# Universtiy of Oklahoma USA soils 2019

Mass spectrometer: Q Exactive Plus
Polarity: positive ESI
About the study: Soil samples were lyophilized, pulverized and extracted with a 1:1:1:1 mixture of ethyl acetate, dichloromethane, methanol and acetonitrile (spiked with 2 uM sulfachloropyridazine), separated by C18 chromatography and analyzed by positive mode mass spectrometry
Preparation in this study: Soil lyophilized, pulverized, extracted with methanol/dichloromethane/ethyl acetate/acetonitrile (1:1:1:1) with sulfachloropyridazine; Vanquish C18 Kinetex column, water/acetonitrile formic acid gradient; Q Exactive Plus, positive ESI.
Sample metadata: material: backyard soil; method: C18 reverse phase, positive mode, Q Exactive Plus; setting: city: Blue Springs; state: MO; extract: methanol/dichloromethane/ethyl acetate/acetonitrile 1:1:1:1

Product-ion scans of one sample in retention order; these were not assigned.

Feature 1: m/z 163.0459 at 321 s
strong (>30%): 140.0297 163.0457
medium (5-30%): 80.9456 84.9601 105.0337 116.9666 122.0190 138.0342 139.9820

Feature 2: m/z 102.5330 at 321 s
strong (>30%): 56.9655 79.0184
medium (5-30%): 70.0131 88.0235

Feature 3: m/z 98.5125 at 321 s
strong (>30%): 56.9655

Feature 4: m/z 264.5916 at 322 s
strong (>30%): 56.9654 103.0070 121.0173 184.0286 188.0230 202.0383 223.9294
medium (5-30%): 54.0345 84.9966 97.9915 107.9763 125.9864 140.0019 158.0127 170.0123 171.9916 182.0119 191.0123 204.0644 206.0324 207.0424 209.0235 211.0387 220.0499 225.0550 228.0531 232.9344 249.9129

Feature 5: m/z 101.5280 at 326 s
strong (>30%): 56.9655 79.0183
medium (5-30%): 70.0131 88.0235

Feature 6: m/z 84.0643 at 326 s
strong (>30%): 56.0502
weak (<5%): 63.9440

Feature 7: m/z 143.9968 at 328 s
strong (>30%): 84.9601
medium (5-30%): 70.0659 98.0605 102.9704
weak (<5%): 85.0402 98.0968 120.9813 125.9863 143.9966

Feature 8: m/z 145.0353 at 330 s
strong (>30%): 122.0193
medium (5-30%): 78.9975 97.0079 121.9663 145.0351
weak (<5%): 60.9872 62.9297 104.0087

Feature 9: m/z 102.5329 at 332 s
strong (>30%): 56.9655 79.0183
medium (5-30%): 70.0131 88.0236

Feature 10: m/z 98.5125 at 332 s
strong (>30%): 56.9655
weak (<5%): 70.0657

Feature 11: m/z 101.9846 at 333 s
strong (>30%): 56.9655 79.0184
medium (5-30%): 70.0131 88.0235

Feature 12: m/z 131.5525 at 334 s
strong (>30%): 86.0968 99.0035 122.0193
medium (5-30%): 78.9975 97.0079
weak (<5%): 80.9931 104.0086

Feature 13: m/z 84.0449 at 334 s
strong (>30%): 84.0448
medium (5-30%): 56.0502

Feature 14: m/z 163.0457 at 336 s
strong (>30%): 140.0296 163.0457
medium (5-30%): 80.9456 84.9601 105.0338 116.9666 122.0193 138.0339 139.9821

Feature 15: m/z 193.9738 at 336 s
strong (>30%): 135.0440
medium (5-30%): 58.0658 107.0492
weak (<5%): 56.9655

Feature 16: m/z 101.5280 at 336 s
strong (>30%): 56.9655 79.0183
medium (5-30%): 70.0131 88.0235
weak (<5%): 59.0610

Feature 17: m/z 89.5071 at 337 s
strong (>30%): 61.0291 72.0813
medium (5-30%): 72.0450 72.9371

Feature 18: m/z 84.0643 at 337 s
strong (>30%): 56.0502
medium (5-30%): 71.0913 71.0947

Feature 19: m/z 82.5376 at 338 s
strong (>30%): 55.0550 70.3448
medium (5-30%): 58.0261

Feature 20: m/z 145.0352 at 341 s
strong (>30%): 122.0193
medium (5-30%): 78.9975 97.0080 121.9662 145.0351
weak (<5%): 60.9872 62.9297 104.0089

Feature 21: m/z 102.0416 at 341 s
strong (>30%): 56.9655 79.0184
medium (5-30%): 70.0131 88.0235

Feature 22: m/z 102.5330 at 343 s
strong (>30%): 56.9655 79.0183
medium (5-30%): 70.0130 88.0235

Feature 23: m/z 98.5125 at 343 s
strong (>30%): 56.9655

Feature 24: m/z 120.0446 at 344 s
strong (>30%): 102.0916
medium (5-30%): 56.0501 103.0546 120.0445
weak (<5%): 80.0957

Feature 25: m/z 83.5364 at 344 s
strong (>30%): 56.0502 71.7881
medium (5-30%): 58.2213 59.2096 59.9058 68.6921 70.6556

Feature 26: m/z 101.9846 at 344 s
strong (>30%): 56.9655 79.0184
medium (5-30%): 70.0131 88.0236

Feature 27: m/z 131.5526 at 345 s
strong (>30%): 86.0969 99.0036 122.0193
medium (5-30%): 78.9977 97.0080
weak (<5%): 80.9932 104.0087 120.0237

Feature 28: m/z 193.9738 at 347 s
strong (>30%): 135.0439
medium (5-30%): 58.0658 107.0494

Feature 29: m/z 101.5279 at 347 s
strong (>30%): 56.9655 79.0183
medium (5-30%): 70.0131 88.0235
weak (<5%): 59.0610

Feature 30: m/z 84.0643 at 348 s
strong (>30%): 56.0502
weak (<5%): 80.9156
